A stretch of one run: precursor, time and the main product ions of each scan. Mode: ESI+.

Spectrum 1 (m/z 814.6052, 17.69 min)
m_z = 184.081, RelativeIntensity = 46
m_z = 478.440, RelativeIntensity = 11
m_z = 500.407, RelativeIntensity = 29
m_z = 629.579, RelativeIntensity = 16
m_z = 631.579, RelativeIntensity = 15
m_z = 663.488, RelativeIntensity = 13
m_z = 673.570, RelativeIntensity = 44
m_z = 755.460, RelativeIntensity = 57
m_z = 756.698, RelativeIntensity = 100
m_z = 771.532, RelativeIntensity = 9
m_z = 778.513, RelativeIntensity = 24
m_z = 779.574, RelativeIntensity = 21
m_z = 796.787, RelativeIntensity = 19
m_z = 797.849, RelativeIntensity = 9

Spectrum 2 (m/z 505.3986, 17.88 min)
m_z = 175.058, RelativeIntensity = 6
m_z = 249.277, RelativeIntensity = 7
m_z = 266.222, RelativeIntensity = 5
m_z = 354.978, RelativeIntensity = 8
m_z = 417.293, RelativeIntensity = 11
m_z = 445.394, RelativeIntensity = 12
m_z = 446.232, RelativeIntensity = 11
m_z = 447.254, RelativeIntensity = 9
m_z = 473.345, RelativeIntensity = 6
m_z = 486.378, RelativeIntensity = 9
m_z = 487.361, RelativeIntensity = 51
m_z = 488.539, RelativeIntensity = 6
m_z = 496.874, RelativeIntensity = 100
m_z = 497.558, RelativeIntensity = 18

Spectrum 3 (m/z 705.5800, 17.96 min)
m_z = 184.033, RelativeIntensity = 100
m_z = 185.021, RelativeIntensity = 18
m_z = 186.051, RelativeIntensity = 2
m_z = 686.588, RelativeIntensity = 13
m_z = 687.585, RelativeIntensity = 3

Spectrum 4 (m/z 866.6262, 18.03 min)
m_z = 347.234, RelativeIntensity = 1
m_z = 522.626, RelativeIntensity = 2
m_z = 523.704, RelativeIntensity = 2
m_z = 524.560, RelativeIntensity = 1
m_z = 655.558, RelativeIntensity = 1
m_z = 807.574, RelativeIntensity = 19
m_z = 808.582, RelativeIntensity = 100
m_z = 828.683, RelativeIntensity = 7
m_z = 829.651, RelativeIntensity = 1
m_z = 834.667, RelativeIntensity = 2
m_z = 837.218, RelativeIntensity = 1
m_z = 848.696, RelativeIntensity = 13
m_z = 849.702, RelativeIntensity = 1

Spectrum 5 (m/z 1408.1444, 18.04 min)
m_z = 367.117, RelativeIntensity = 1
m_z = 685.564, RelativeIntensity = 3
m_z = 686.574, RelativeIntensity = 3
m_z = 703.802, RelativeIntensity = 100
m_z = 704.601, RelativeIntensity = 80
m_z = 705.486, RelativeIntensity = 18
m_z = 706.457, RelativeIntensity = 2
m_z = 717.589, RelativeIntensity = 3
m_z = 718.579, RelativeIntensity = 4
m_z = 807.679, RelativeIntensity = 1
m_z = 886.714, RelativeIntensity = 50
m_z = 887.632, RelativeIntensity = 69
m_z = 888.575, RelativeIntensity = 15
m_z = 889.547, RelativeIntensity = 2

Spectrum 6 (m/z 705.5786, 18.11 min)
m_z = 184.031, RelativeIntensity = 100
m_z = 185.027, RelativeIntensity = 19
m_z = 186.014, RelativeIntensity = 2
m_z = 686.588, RelativeIntensity = 15
m_z = 687.601, RelativeIntensity = 3

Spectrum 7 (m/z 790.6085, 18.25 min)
m_z = 184.013, RelativeIntensity = 100
m_z = 262.258, RelativeIntensity = 5
m_z = 506.338, RelativeIntensity = 2
m_z = 524.296, RelativeIntensity = 7
m_z = 526.345, RelativeIntensity = 3
m_z = 610.546, RelativeIntensity = 16
m_z = 628.599, RelativeIntensity = 7
m_z = 649.506, RelativeIntensity = 10
m_z = 661.748, RelativeIntensity = 3
m_z = 731.485, RelativeIntensity = 4
m_z = 732.522, RelativeIntensity = 22
m_z = 747.565, RelativeIntensity = 4
m_z = 754.582, RelativeIntensity = 4
m_z = 758.467, RelativeIntensity = 5

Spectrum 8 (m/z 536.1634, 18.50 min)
m_z = 147.066, RelativeIntensity = 21
m_z = 149.045, RelativeIntensity = 33
m_z = 221.084, RelativeIntensity = 13
m_z = 223.064, RelativeIntensity = 9
m_z = 225.043, RelativeIntensity = 2
m_z = 281.051, RelativeIntensity = 100
m_z = 299.062, RelativeIntensity = 40
m_z = 326.966, RelativeIntensity = 15
m_z = 341.018, RelativeIntensity = 16
m_z = 344.977, RelativeIntensity = 10
m_z = 355.070, RelativeIntensity = 3
m_z = 359.029, RelativeIntensity = 6
m_z = 415.037, RelativeIntensity = 44
m_z = 503.109, RelativeIntensity = 2

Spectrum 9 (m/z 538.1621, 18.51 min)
m_z = 147.066, RelativeIntensity = 36
m_z = 149.045, RelativeIntensity = 56
m_z = 151.041, RelativeIntensity = 14
m_z = 221.084, RelativeIntensity = 17
m_z = 281.051, RelativeIntensity = 96
m_z = 282.052, RelativeIntensity = 48
m_z = 283.048, RelativeIntensity = 100
m_z = 299.062, RelativeIntensity = 36
m_z = 300.062, RelativeIntensity = 17
m_z = 301.059, RelativeIntensity = 39
m_z = 328.963, RelativeIntensity = 19
m_z = 343.016, RelativeIntensity = 20
m_z = 416.037, RelativeIntensity = 13
m_z = 417.035, RelativeIntensity = 78

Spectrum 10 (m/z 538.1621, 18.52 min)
m_z = 281.064, RelativeIntensity = 10
m_z = 282.034, RelativeIntensity = 6
m_z = 283.061, RelativeIntensity = 12
m_z = 299.056, RelativeIntensity = 2
m_z = 300.150, RelativeIntensity = 1
m_z = 301.055, RelativeIntensity = 2
m_z = 504.173, RelativeIntensity = 4
m_z = 505.130, RelativeIntensity = 43
m_z = 520.256, RelativeIntensity = 10
m_z = 521.135, RelativeIntensity = 100

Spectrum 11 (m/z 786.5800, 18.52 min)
m_z = 120.966, RelativeIntensity = 2
m_z = 125.000, RelativeIntensity = 4
m_z = 127.004, RelativeIntensity = 2
m_z = 164.008, RelativeIntensity = 3
m_z = 184.073, RelativeIntensity = 100
m_z = 185.077, RelativeIntensity = 43
m_z = 186.078, RelativeIntensity = 45
m_z = 187.081, RelativeIntensity = 10
m_z = 188.082, RelativeIntensity = 1
m_z = 623.503, RelativeIntensity = 4
m_z = 645.485, RelativeIntensity = 11
m_z = 743.461, RelativeIntensity = 1

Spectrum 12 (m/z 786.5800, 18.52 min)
m_z = 184.029, RelativeIntensity = 100
m_z = 185.030, RelativeIntensity = 46
m_z = 186.077, RelativeIntensity = 46
m_z = 187.074, RelativeIntensity = 11
m_z = 188.102, RelativeIntensity = 2
m_z = 498.404, RelativeIntensity = 1
m_z = 499.343, RelativeIntensity = 1
m_z = 528.445, RelativeIntensity = 1
m_z = 529.456, RelativeIntensity = 1
m_z = 645.540, RelativeIntensity = 43
m_z = 646.417, RelativeIntensity = 1
m_z = 663.606, RelativeIntensity = 4
m_z = 743.492, RelativeIntensity = 58
m_z = 744.203, RelativeIntensity = 1

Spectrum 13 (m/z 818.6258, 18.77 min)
m_z = 184.024, RelativeIntensity = 100
m_z = 502.471, RelativeIntensity = 2
m_z = 532.679, RelativeIntensity = 1
m_z = 554.231, RelativeIntensity = 1
m_z = 656.708, RelativeIntensity = 1
m_z = 677.454, RelativeIntensity = 2
m_z = 758.594, RelativeIntensity = 1
m_z = 759.721, RelativeIntensity = 10
m_z = 760.563, RelativeIntensity = 30
m_z = 780.574, RelativeIntensity = 16
m_z = 781.582, RelativeIntensity = 1
m_z = 801.550, RelativeIntensity = 1

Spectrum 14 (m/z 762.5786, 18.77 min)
m_z = 104.107, RelativeIntensity = 1
m_z = 125.000, RelativeIntensity = 4
m_z = 127.004, RelativeIntensity = 1
m_z = 184.074, RelativeIntensity = 100
m_z = 185.077, RelativeIntensity = 41
m_z = 186.078, RelativeIntensity = 38
m_z = 187.081, RelativeIntensity = 7

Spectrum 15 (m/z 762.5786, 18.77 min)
m_z = 184.052, RelativeIntensity = 100
m_z = 185.047, RelativeIntensity = 45
m_z = 186.017, RelativeIntensity = 40
m_z = 187.028, RelativeIntensity = 8
m_z = 188.123, RelativeIntensity = 1
m_z = 498.305, RelativeIntensity = 1

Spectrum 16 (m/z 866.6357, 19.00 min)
m_z = 502.299, RelativeIntensity = 18
m_z = 504.376, RelativeIntensity = 6
m_z = 584.291, RelativeIntensity = 4
m_z = 601.500, RelativeIntensity = 2
m_z = 683.486, RelativeIntensity = 3
m_z = 776.434, RelativeIntensity = 3
m_z = 781.599, RelativeIntensity = 11
m_z = 784.546, RelativeIntensity = 1
m_z = 806.545, RelativeIntensity = 36
m_z = 807.455, RelativeIntensity = 10
m_z = 808.529, RelativeIntensity = 100
m_z = 830.543, RelativeIntensity = 4
m_z = 831.685, RelativeIntensity = 2
m_z = 837.601, RelativeIntensity = 2

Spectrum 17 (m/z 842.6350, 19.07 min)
m_z = 109.101, RelativeIntensity = 1
m_z = 124.999, RelativeIntensity = 1
m_z = 146.982, RelativeIntensity = 38
m_z = 184.073, RelativeIntensity = 34
m_z = 455.254, RelativeIntensity = 2
m_z = 492.340, RelativeIntensity = 1
m_z = 502.324, RelativeIntensity = 1
m_z = 513.237, RelativeIntensity = 4
m_z = 550.326, RelativeIntensity = 1
m_z = 637.519, RelativeIntensity = 20
m_z = 659.500, RelativeIntensity = 100
m_z = 783.494, RelativeIntensity = 13

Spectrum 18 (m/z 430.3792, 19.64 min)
m_z = 136.119, RelativeIntensity = 2
m_z = 163.133, RelativeIntensity = 4
m_z = 164.071, RelativeIntensity = 25
m_z = 165.094, RelativeIntensity = 46
m_z = 166.092, RelativeIntensity = 5
m_z = 191.094, RelativeIntensity = 2
m_z = 205.113, RelativeIntensity = 28
m_z = 219.150, RelativeIntensity = 3
m_z = 387.300, RelativeIntensity = 7
m_z = 401.357, RelativeIntensity = 4
m_z = 402.408, RelativeIntensity = 2
m_z = 411.368, RelativeIntensity = 5
m_z = 412.358, RelativeIntensity = 3
m_z = 430.384, RelativeIntensity = 100

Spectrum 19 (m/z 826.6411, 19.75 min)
m_z = 184.143, RelativeIntensity = 46
m_z = 462.409, RelativeIntensity = 9
m_z = 464.515, RelativeIntensity = 16
m_z = 643.538, RelativeIntensity = 17
m_z = 729.606, RelativeIntensity = 7
m_z = 764.945, RelativeIntensity = 8
m_z = 766.758, RelativeIntensity = 9
m_z = 767.651, RelativeIntensity = 100
m_z = 768.663, RelativeIntensity = 68
m_z = 770.682, RelativeIntensity = 7
m_z = 790.743, RelativeIntensity = 9
m_z = 791.758, RelativeIntensity = 14
m_z = 794.611, RelativeIntensity = 12
m_z = 808.766, RelativeIntensity = 8

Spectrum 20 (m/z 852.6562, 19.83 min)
m_z = 104.106, RelativeIntensity = 4
m_z = 131.866, RelativeIntensity = 3
m_z = 142.840, RelativeIntensity = 4
m_z = 143.882, RelativeIntensity = 3
m_z = 146.982, RelativeIntensity = 8
m_z = 155.166, RelativeIntensity = 3
m_z = 184.073, RelativeIntensity = 100
m_z = 221.865, RelativeIntensity = 4
m_z = 363.377, RelativeIntensity = 5
m_z = 528.052, RelativeIntensity = 4
m_z = 544.969, RelativeIntensity = 4
m_z = 596.944, RelativeIntensity = 4
m_z = 669.598, RelativeIntensity = 11
m_z = 690.603, RelativeIntensity = 4

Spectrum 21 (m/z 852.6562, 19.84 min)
m_z = 184.137, RelativeIntensity = 21
m_z = 464.330, RelativeIntensity = 14
m_z = 490.334, RelativeIntensity = 17
m_z = 669.563, RelativeIntensity = 17
m_z = 791.690, RelativeIntensity = 8
m_z = 792.422, RelativeIntensity = 12
m_z = 793.558, RelativeIntensity = 100
m_z = 794.587, RelativeIntensity = 84
m_z = 795.526, RelativeIntensity = 5
m_z = 816.642, RelativeIntensity = 21
m_z = 817.609, RelativeIntensity = 8
m_z = 833.750, RelativeIntensity = 6
m_z = 834.584, RelativeIntensity = 10
m_z = 835.536, RelativeIntensity = 11

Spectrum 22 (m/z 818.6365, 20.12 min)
m_z = 184.039, RelativeIntensity = 30
m_z = 504.392, RelativeIntensity = 1
m_z = 524.293, RelativeIntensity = 1
m_z = 690.150, RelativeIntensity = 2
m_z = 758.611, RelativeIntensity = 9
m_z = 759.615, RelativeIntensity = 30
m_z = 760.608, RelativeIntensity = 100
m_z = 786.640, RelativeIntensity = 3

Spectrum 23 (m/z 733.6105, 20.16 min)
m_z = 184.103, RelativeIntensity = 100
m_z = 185.058, RelativeIntensity = 16
m_z = 186.154, RelativeIntensity = 1
m_z = 292.320, RelativeIntensity = 1
m_z = 714.616, RelativeIntensity = 15
m_z = 715.641, RelativeIntensity = 2

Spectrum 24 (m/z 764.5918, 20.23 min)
m_z = 125.000, RelativeIntensity = 4
m_z = 127.004, RelativeIntensity = 1
m_z = 184.073, RelativeIntensity = 100
m_z = 185.077, RelativeIntensity = 40
m_z = 186.078, RelativeIntensity = 41
m_z = 187.081, RelativeIntensity = 9
m_z = 188.083, RelativeIntensity = 1

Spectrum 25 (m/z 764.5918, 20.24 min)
m_z = 184.055, RelativeIntensity = 100
m_z = 185.053, RelativeIntensity = 50
m_z = 186.023, RelativeIntensity = 42
m_z = 187.032, RelativeIntensity = 9
m_z = 499.378, RelativeIntensity = 1

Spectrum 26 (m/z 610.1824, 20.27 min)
m_z = 147.066, RelativeIntensity = 9
m_z = 149.045, RelativeIntensity = 14
m_z = 221.084, RelativeIntensity = 39
m_z = 239.095, RelativeIntensity = 7
m_z = 266.999, RelativeIntensity = 22
m_z = 281.051, RelativeIntensity = 29
m_z = 285.010, RelativeIntensity = 21
m_z = 299.062, RelativeIntensity = 11
m_z = 326.966, RelativeIntensity = 5
m_z = 344.977, RelativeIntensity = 3
m_z = 355.070, RelativeIntensity = 100
m_z = 400.985, RelativeIntensity = 19
m_z = 415.037, RelativeIntensity = 10
m_z = 418.995, RelativeIntensity = 3

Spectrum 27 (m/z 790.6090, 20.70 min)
m_z = 125.000, RelativeIntensity = 4
m_z = 127.004, RelativeIntensity = 1
m_z = 184.073, RelativeIntensity = 100
m_z = 185.077, RelativeIntensity = 43
m_z = 186.078, RelativeIntensity = 43
m_z = 187.081, RelativeIntensity = 10
m_z = 188.082, RelativeIntensity = 1

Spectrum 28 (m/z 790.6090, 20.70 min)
m_z = 184.053, RelativeIntensity = 100
m_z = 185.033, RelativeIntensity = 45
m_z = 186.037, RelativeIntensity = 49
m_z = 187.012, RelativeIntensity = 11
m_z = 187.984, RelativeIntensity = 2
m_z = 505.398, RelativeIntensity = 1
m_z = 526.396, RelativeIntensity = 1
m_z = 527.452, RelativeIntensity = 1
m_z = 731.565, RelativeIntensity = 1

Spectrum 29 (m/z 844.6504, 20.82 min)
m_z = 184.025, RelativeIntensity = 12
m_z = 550.359, RelativeIntensity = 2
m_z = 661.542, RelativeIntensity = 2
m_z = 784.593, RelativeIntensity = 2
m_z = 785.575, RelativeIntensity = 11
m_z = 786.568, RelativeIntensity = 100
m_z = 808.703, RelativeIntensity = 2

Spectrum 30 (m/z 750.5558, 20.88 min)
m_z = 106.917, RelativeIntensity = 4
m_z = 184.073, RelativeIntensity = 100
m_z = 185.077, RelativeIntensity = 22
m_z = 186.077, RelativeIntensity = 10
m_z = 201.121, RelativeIntensity = 3
m_z = 236.164, RelativeIntensity = 4
m_z = 250.975, RelativeIntensity = 4
m_z = 348.759, RelativeIntensity = 4
m_z = 439.193, RelativeIntensity = 4
m_z = 440.188, RelativeIntensity = 5
m_z = 495.231, RelativeIntensity = 8
m_z = 496.272, RelativeIntensity = 5
m_z = 551.310, RelativeIntensity = 4
m_z = 652.301, RelativeIntensity = 4

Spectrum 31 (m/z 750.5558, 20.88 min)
m_z = 184.075, RelativeIntensity = 100
m_z = 185.067, RelativeIntensity = 13
m_z = 361.344, RelativeIntensity = 7
m_z = 364.274, RelativeIntensity = 22
m_z = 387.294, RelativeIntensity = 10
m_z = 390.302, RelativeIntensity = 28
m_z = 392.273, RelativeIntensity = 32
m_z = 609.587, RelativeIntensity = 7
m_z = 625.501, RelativeIntensity = 35
m_z = 626.561, RelativeIntensity = 39
m_z = 663.471, RelativeIntensity = 37
m_z = 664.350, RelativeIntensity = 8
m_z = 707.641, RelativeIntensity = 6
m_z = 732.476, RelativeIntensity = 18

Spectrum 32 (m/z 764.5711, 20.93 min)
m_z = 184.078, RelativeIntensity = 11
m_z = 186.119, RelativeIntensity = 8
m_z = 361.364, RelativeIntensity = 22
m_z = 378.280, RelativeIntensity = 100
m_z = 386.443, RelativeIntensity = 5
m_z = 387.306, RelativeIntensity = 41
m_z = 404.271, RelativeIntensity = 56
m_z = 497.210, RelativeIntensity = 5
m_z = 510.431, RelativeIntensity = 6
m_z = 623.559, RelativeIntensity = 6
m_z = 663.481, RelativeIntensity = 34
m_z = 665.588, RelativeIntensity = 5
m_z = 705.641, RelativeIntensity = 4
m_z = 746.657, RelativeIntensity = 34

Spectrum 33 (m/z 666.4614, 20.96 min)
m_z = 385.143, RelativeIntensity = 2
m_z = 439.201, RelativeIntensity = 2
m_z = 440.207, RelativeIntensity = 11
m_z = 441.210, RelativeIntensity = 19
m_z = 442.212, RelativeIntensity = 14
m_z = 495.272, RelativeIntensity = 5
m_z = 496.269, RelativeIntensity = 34
m_z = 497.272, RelativeIntensity = 100
m_z = 498.275, RelativeIntensity = 99
m_z = 552.333, RelativeIntensity = 8
m_z = 553.335, RelativeIntensity = 44
m_z = 554.338, RelativeIntensity = 65
m_z = 609.397, RelativeIntensity = 4
m_z = 610.400, RelativeIntensity = 16

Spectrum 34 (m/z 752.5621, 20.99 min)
m_z = 363.398, RelativeIntensity = 14
m_z = 364.327, RelativeIntensity = 8
m_z = 390.208, RelativeIntensity = 58
m_z = 391.256, RelativeIntensity = 5
m_z = 392.406, RelativeIntensity = 3
m_z = 572.772, RelativeIntensity = 3
m_z = 610.910, RelativeIntensity = 9
m_z = 611.586, RelativeIntensity = 100
m_z = 626.629, RelativeIntensity = 6
m_z = 627.598, RelativeIntensity = 13
m_z = 628.731, RelativeIntensity = 6
m_z = 664.581, RelativeIntensity = 11
m_z = 708.601, RelativeIntensity = 5
m_z = 734.643, RelativeIntensity = 14

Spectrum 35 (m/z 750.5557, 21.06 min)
m_z = 184.077, RelativeIntensity = 23
m_z = 185.188, RelativeIntensity = 5
m_z = 361.309, RelativeIntensity = 16
m_z = 390.347, RelativeIntensity = 100
m_z = 392.274, RelativeIntensity = 8
m_z = 603.617, RelativeIntensity = 5
m_z = 609.628, RelativeIntensity = 8
m_z = 625.609, RelativeIntensity = 19
m_z = 626.597, RelativeIntensity = 29
m_z = 652.393, RelativeIntensity = 5
m_z = 663.537, RelativeIntensity = 21
m_z = 664.435, RelativeIntensity = 5
m_z = 707.599, RelativeIntensity = 4
m_z = 732.586, RelativeIntensity = 31

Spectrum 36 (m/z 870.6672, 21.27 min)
m_z = 93.969, RelativeIntensity = 4
m_z = 162.082, RelativeIntensity = 4
m_z = 172.878, RelativeIntensity = 4
m_z = 184.073, RelativeIntensity = 100
m_z = 200.854, RelativeIntensity = 4
m_z = 250.966, RelativeIntensity = 4
m_z = 423.490, RelativeIntensity = 4
m_z = 470.553, RelativeIntensity = 4
m_z = 528.350, RelativeIntensity = 6
m_z = 591.486, RelativeIntensity = 4
m_z = 800.974, RelativeIntensity = 4
m_z = 802.060, RelativeIntensity = 4
m_z = 811.611, RelativeIntensity = 4
m_z = 834.751, RelativeIntensity = 4

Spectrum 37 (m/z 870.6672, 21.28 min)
m_z = 184.137, RelativeIntensity = 2
m_z = 309.359, RelativeIntensity = 4
m_z = 528.415, RelativeIntensity = 3
m_z = 588.389, RelativeIntensity = 2
m_z = 687.562, RelativeIntensity = 2
m_z = 790.276, RelativeIntensity = 2
m_z = 810.579, RelativeIntensity = 6
m_z = 811.583, RelativeIntensity = 23
m_z = 812.630, RelativeIntensity = 100
m_z = 834.562, RelativeIntensity = 3
m_z = 835.773, RelativeIntensity = 2
m_z = 838.576, RelativeIntensity = 4
m_z = 852.825, RelativeIntensity = 3
m_z = 870.656, RelativeIntensity = 24

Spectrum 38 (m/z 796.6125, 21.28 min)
m_z = 184.044, RelativeIntensity = 100
m_z = 185.033, RelativeIntensity = 19
m_z = 186.045, RelativeIntensity = 4
m_z = 508.445, RelativeIntensity = 1
m_z = 509.448, RelativeIntensity = 3
m_z = 526.361, RelativeIntensity = 4
m_z = 527.343, RelativeIntensity = 10
m_z = 528.346, RelativeIntensity = 5
m_z = 613.614, RelativeIntensity = 2
m_z = 736.612, RelativeIntensity = 5
m_z = 737.554, RelativeIntensity = 14

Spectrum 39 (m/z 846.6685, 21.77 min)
m_z = 184.014, RelativeIntensity = 40
m_z = 504.400, RelativeIntensity = 3
m_z = 524.428, RelativeIntensity = 4
m_z = 526.227, RelativeIntensity = 3
m_z = 663.537, RelativeIntensity = 2
m_z = 785.697, RelativeIntensity = 3
m_z = 786.569, RelativeIntensity = 37
m_z = 787.637, RelativeIntensity = 37
m_z = 788.664, RelativeIntensity = 100
m_z = 810.772, RelativeIntensity = 3
m_z = 814.688, RelativeIntensity = 2
m_z = 816.142, RelativeIntensity = 2
m_z = 816.755, RelativeIntensity = 2
m_z = 846.671, RelativeIntensity = 2

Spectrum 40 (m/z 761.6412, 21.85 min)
m_z = 184.100, RelativeIntensity = 100
m_z = 185.015, RelativeIntensity = 18
m_z = 186.026, RelativeIntensity = 3
m_z = 742.683, RelativeIntensity = 16
m_z = 743.669, RelativeIntensity = 5

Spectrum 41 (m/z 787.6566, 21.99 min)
m_z = 184.046, RelativeIntensity = 100
m_z = 185.024, RelativeIntensity = 27
m_z = 186.116, RelativeIntensity = 9
m_z = 769.643, RelativeIntensity = 29

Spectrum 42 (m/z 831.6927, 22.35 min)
m_z = 184.073, RelativeIntensity = 100

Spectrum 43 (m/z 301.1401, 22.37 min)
m_z = 171.081, RelativeIntensity = 14
m_z = 217.200, RelativeIntensity = 12
m_z = 224.976, RelativeIntensity = 22
m_z = 239.215, RelativeIntensity = 22
m_z = 240.179, RelativeIntensity = 58
m_z = 241.138, RelativeIntensity = 39
m_z = 243.065, RelativeIntensity = 32
m_z = 245.174, RelativeIntensity = 93
m_z = 255.148, RelativeIntensity = 100
m_z = 260.976, RelativeIntensity = 12
m_z = 272.054, RelativeIntensity = 14
m_z = 282.318, RelativeIntensity = 29
m_z = 283.328, RelativeIntensity = 63
m_z = 284.243, RelativeIntensity = 12

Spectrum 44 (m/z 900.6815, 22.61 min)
m_z = 184.014, RelativeIntensity = 100
m_z = 590.475, RelativeIntensity = 9
m_z = 601.426, RelativeIntensity = 3
m_z = 616.679, RelativeIntensity = 3
m_z = 717.736, RelativeIntensity = 4
m_z = 748.667, RelativeIntensity = 2
m_z = 778.632, RelativeIntensity = 5
m_z = 780.747, RelativeIntensity = 3
m_z = 839.548, RelativeIntensity = 4
m_z = 840.661, RelativeIntensity = 26
m_z = 841.619, RelativeIntensity = 21
m_z = 881.630, RelativeIntensity = 7
m_z = 882.726, RelativeIntensity = 9
m_z = 900.682, RelativeIntensity = 33

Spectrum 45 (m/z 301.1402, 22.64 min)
m_z = 169.060, RelativeIntensity = 2
m_z = 189.184, RelativeIntensity = 2
m_z = 221.114, RelativeIntensity = 2
m_z = 223.265, RelativeIntensity = 1
m_z = 240.186, RelativeIntensity = 5
m_z = 240.958, RelativeIntensity = 5
m_z = 245.218, RelativeIntensity = 14
m_z = 255.267, RelativeIntensity = 4
m_z = 257.285, RelativeIntensity = 2
m_z = 274.215, RelativeIntensity = 2
m_z = 282.293, RelativeIntensity = 3
m_z = 283.279, RelativeIntensity = 12
m_z = 284.155, RelativeIntensity = 5
m_z = 301.143, RelativeIntensity = 100

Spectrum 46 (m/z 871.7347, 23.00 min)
m_z = 184.073, RelativeIntensity = 41
m_z = 259.970, RelativeIntensity = 11
m_z = 290.141, RelativeIntensity = 10
m_z = 332.285, RelativeIntensity = 11
m_z = 477.274, RelativeIntensity = 11
m_z = 520.369, RelativeIntensity = 10
m_z = 633.374, RelativeIntensity = 18
m_z = 660.287, RelativeIntensity = 11
m_z = 686.536, RelativeIntensity = 14
m_z = 687.533, RelativeIntensity = 13
m_z = 688.537, RelativeIntensity = 100
m_z = 760.025, RelativeIntensity = 10
m_z = 850.912, RelativeIntensity = 11
m_z = 851.855, RelativeIntensity = 10

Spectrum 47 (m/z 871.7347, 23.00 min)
m_z = 633.431, RelativeIntensity = 10
m_z = 687.530, RelativeIntensity = 9
m_z = 688.613, RelativeIntensity = 100
m_z = 752.604, RelativeIntensity = 4
m_z = 779.579, RelativeIntensity = 4
m_z = 811.703, RelativeIntensity = 14
m_z = 812.628, RelativeIntensity = 63
m_z = 813.547, RelativeIntensity = 8
m_z = 825.589, RelativeIntensity = 8
m_z = 836.036, RelativeIntensity = 6
m_z = 841.719, RelativeIntensity = 6
m_z = 842.653, RelativeIntensity = 5
m_z = 852.879, RelativeIntensity = 5
m_z = 853.858, RelativeIntensity = 14

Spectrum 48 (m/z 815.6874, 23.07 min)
m_z = 184.027, RelativeIntensity = 100
m_z = 185.024, RelativeIntensity = 22
m_z = 186.035, RelativeIntensity = 7
m_z = 512.965, RelativeIntensity = 1
m_z = 513.877, RelativeIntensity = 2
m_z = 604.648, RelativeIntensity = 2
m_z = 605.364, RelativeIntensity = 2
m_z = 785.961, RelativeIntensity = 1
m_z = 787.607, RelativeIntensity = 2
m_z = 796.626, RelativeIntensity = 10
m_z = 797.653, RelativeIntensity = 26
m_z = 806.548, RelativeIntensity = 5

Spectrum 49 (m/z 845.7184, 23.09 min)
m_z = 184.064, RelativeIntensity = 36
m_z = 460.385, RelativeIntensity = 15
m_z = 607.406, RelativeIntensity = 39
m_z = 630.716, RelativeIntensity = 12
m_z = 635.469, RelativeIntensity = 15
m_z = 662.536, RelativeIntensity = 35
m_z = 683.752, RelativeIntensity = 11
m_z = 786.620, RelativeIntensity = 28
m_z = 809.675, RelativeIntensity = 38
m_z = 810.727, RelativeIntensity = 18
m_z = 815.997, RelativeIntensity = 26
m_z = 827.723, RelativeIntensity = 100
m_z = 836.239, RelativeIntensity = 15
m_z = 837.187, RelativeIntensity = 11

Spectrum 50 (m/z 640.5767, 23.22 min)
m_z = 283.233, RelativeIntensity = 15
m_z = 284.273, RelativeIntensity = 5
m_z = 311.213, RelativeIntensity = 6
m_z = 312.258, RelativeIntensity = 6
m_z = 313.375, RelativeIntensity = 2
m_z = 339.290, RelativeIntensity = 42
m_z = 340.285, RelativeIntensity = 77
m_z = 341.264, RelativeIntensity = 55
m_z = 603.533, RelativeIntensity = 3
m_z = 604.697, RelativeIntensity = 4
m_z = 605.521, RelativeIntensity = 94
m_z = 621.894, RelativeIntensity = 3
m_z = 622.752, RelativeIntensity = 13
m_z = 623.520, RelativeIntensity = 100

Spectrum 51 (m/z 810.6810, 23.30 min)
m_z = 104.107, RelativeIntensity = 1
m_z = 124.999, RelativeIntensity = 4
m_z = 146.982, RelativeIntensity = 16
m_z = 184.073, RelativeIntensity = 92
m_z = 185.077, RelativeIntensity = 3
m_z = 262.253, RelativeIntensity = 8
m_z = 263.256, RelativeIntensity = 7
m_z = 264.271, RelativeIntensity = 2
m_z = 587.592, RelativeIntensity = 2
m_z = 605.610, RelativeIntensity = 2
m_z = 626.583, RelativeIntensity = 14
m_z = 627.588, RelativeIntensity = 100
m_z = 750.578, RelativeIntensity = 3
m_z = 751.580, RelativeIntensity = 45

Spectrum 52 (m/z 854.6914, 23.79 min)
m_z = 184.040, RelativeIntensity = 100
m_z = 185.012, RelativeIntensity = 10
m_z = 186.080, RelativeIntensity = 1
m_z = 567.441, RelativeIntensity = 1
m_z = 592.537, RelativeIntensity = 1
m_z = 670.705, RelativeIntensity = 1
m_z = 671.615, RelativeIntensity = 1
m_z = 794.613, RelativeIntensity = 10
m_z = 795.636, RelativeIntensity = 7

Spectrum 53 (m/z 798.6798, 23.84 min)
m_z = 124.101, RelativeIntensity = 2
m_z = 125.000, RelativeIntensity = 4
m_z = 184.073, RelativeIntensity = 100
m_z = 185.077, RelativeIntensity = 13
m_z = 264.269, RelativeIntensity = 5
m_z = 265.272, RelativeIntensity = 3
m_z = 294.843, RelativeIntensity = 2
m_z = 338.366, RelativeIntensity = 2
m_z = 362.731, RelativeIntensity = 2
m_z = 372.129, RelativeIntensity = 2
m_z = 399.274, RelativeIntensity = 2
m_z = 433.268, RelativeIntensity = 3
m_z = 615.626, RelativeIntensity = 4
m_z = 747.514, RelativeIntensity = 5

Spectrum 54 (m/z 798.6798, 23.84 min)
m_z = 184.041, RelativeIntensity = 8
m_z = 600.614, RelativeIntensity = 2
m_z = 615.639, RelativeIntensity = 4
m_z = 618.546, RelativeIntensity = 25
m_z = 629.771, RelativeIntensity = 1
m_z = 636.576, RelativeIntensity = 5
m_z = 643.506, RelativeIntensity = 1
m_z = 738.802, RelativeIntensity = 6
m_z = 739.578, RelativeIntensity = 16
m_z = 749.613, RelativeIntensity = 2
m_z = 763.627, RelativeIntensity = 1
m_z = 765.553, RelativeIntensity = 8
m_z = 780.593, RelativeIntensity = 100
m_z = 781.599, RelativeIntensity = 3

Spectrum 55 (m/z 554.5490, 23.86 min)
m_z = 270.340, RelativeIntensity = 34
m_z = 271.134, RelativeIntensity = 1
m_z = 283.293, RelativeIntensity = 8
m_z = 288.331, RelativeIntensity = 1
m_z = 298.322, RelativeIntensity = 11
m_z = 311.313, RelativeIntensity = 32
m_z = 312.061, RelativeIntensity = 1
m_z = 554.556, RelativeIntensity = 100

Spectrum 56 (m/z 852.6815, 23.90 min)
m_z = 184.009, RelativeIntensity = 76
m_z = 566.390, RelativeIntensity = 3
m_z = 579.414, RelativeIntensity = 1
m_z = 597.581, RelativeIntensity = 1
m_z = 646.610, RelativeIntensity = 1
m_z = 668.697, RelativeIntensity = 3
m_z = 669.703, RelativeIntensity = 1
m_z = 791.830, RelativeIntensity = 7
m_z = 792.640, RelativeIntensity = 82
m_z = 793.632, RelativeIntensity = 37
m_z = 809.626, RelativeIntensity = 1
m_z = 833.784, RelativeIntensity = 1
m_z = 834.735, RelativeIntensity = 2
m_z = 852.673, RelativeIntensity = 100

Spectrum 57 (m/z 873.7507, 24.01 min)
m_z = 104.107, RelativeIntensity = 7
m_z = 175.170, RelativeIntensity = 4
m_z = 184.073, RelativeIntensity = 100
m_z = 185.078, RelativeIntensity = 10
m_z = 186.077, RelativeIntensity = 7
m_z = 540.373, RelativeIntensity = 6
m_z = 576.340, RelativeIntensity = 5
m_z = 603.588, RelativeIntensity = 4
m_z = 633.395, RelativeIntensity = 5
m_z = 635.385, RelativeIntensity = 18
m_z = 654.616, RelativeIntensity = 12
m_z = 690.546, RelativeIntensity = 12
m_z = 778.608, RelativeIntensity = 8
m_z = 855.618, RelativeIntensity = 5

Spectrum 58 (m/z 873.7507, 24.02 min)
m_z = 184.109, RelativeIntensity = 12
m_z = 599.562, RelativeIntensity = 12
m_z = 634.650, RelativeIntensity = 18
m_z = 635.483, RelativeIntensity = 83
m_z = 690.658, RelativeIntensity = 60
m_z = 705.516, RelativeIntensity = 15
m_z = 814.521, RelativeIntensity = 47
m_z = 815.691, RelativeIntensity = 18
m_z = 837.703, RelativeIntensity = 96
m_z = 838.746, RelativeIntensity = 61
m_z = 843.675, RelativeIntensity = 15
m_z = 854.839, RelativeIntensity = 39
m_z = 855.787, RelativeIntensity = 100
m_z = 856.602, RelativeIntensity = 24

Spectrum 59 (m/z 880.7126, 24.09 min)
m_z = 184.066, RelativeIntensity = 100
m_z = 185.018, RelativeIntensity = 2
m_z = 579.602, RelativeIntensity = 1
m_z = 592.585, RelativeIntensity = 4
m_z = 695.705, RelativeIntensity = 1
m_z = 696.609, RelativeIntensity = 12
m_z = 697.635, RelativeIntensity = 8
m_z = 820.562, RelativeIntensity = 9
m_z = 821.751, RelativeIntensity = 6
m_z = 822.866, RelativeIntensity = 1
m_z = 861.780, RelativeIntensity = 3
m_z = 862.809, RelativeIntensity = 6

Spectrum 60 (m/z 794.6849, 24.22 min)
m_z = 184.073, RelativeIntensity = 41
m_z = 185.077, RelativeIntensity = 4
m_z = 252.269, RelativeIntensity = 12
m_z = 253.272, RelativeIntensity = 4
m_z = 264.268, RelativeIntensity = 100
m_z = 265.272, RelativeIntensity = 44
m_z = 266.274, RelativeIntensity = 7
m_z = 282.279, RelativeIntensity = 10
m_z = 283.281, RelativeIntensity = 4
m_z = 368.388, RelativeIntensity = 2
m_z = 616.636, RelativeIntensity = 3
m_z = 617.642, RelativeIntensity = 1
m_z = 618.644, RelativeIntensity = 2
m_z = 634.642, RelativeIntensity = 1

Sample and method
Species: Homo sapiens
Preparation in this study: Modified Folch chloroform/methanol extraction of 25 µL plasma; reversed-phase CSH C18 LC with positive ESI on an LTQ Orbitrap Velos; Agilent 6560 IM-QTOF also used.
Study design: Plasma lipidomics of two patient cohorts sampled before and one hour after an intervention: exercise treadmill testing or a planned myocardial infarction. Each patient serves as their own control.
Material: plasma
Extract: modified Folch chloroform/methanol
Method: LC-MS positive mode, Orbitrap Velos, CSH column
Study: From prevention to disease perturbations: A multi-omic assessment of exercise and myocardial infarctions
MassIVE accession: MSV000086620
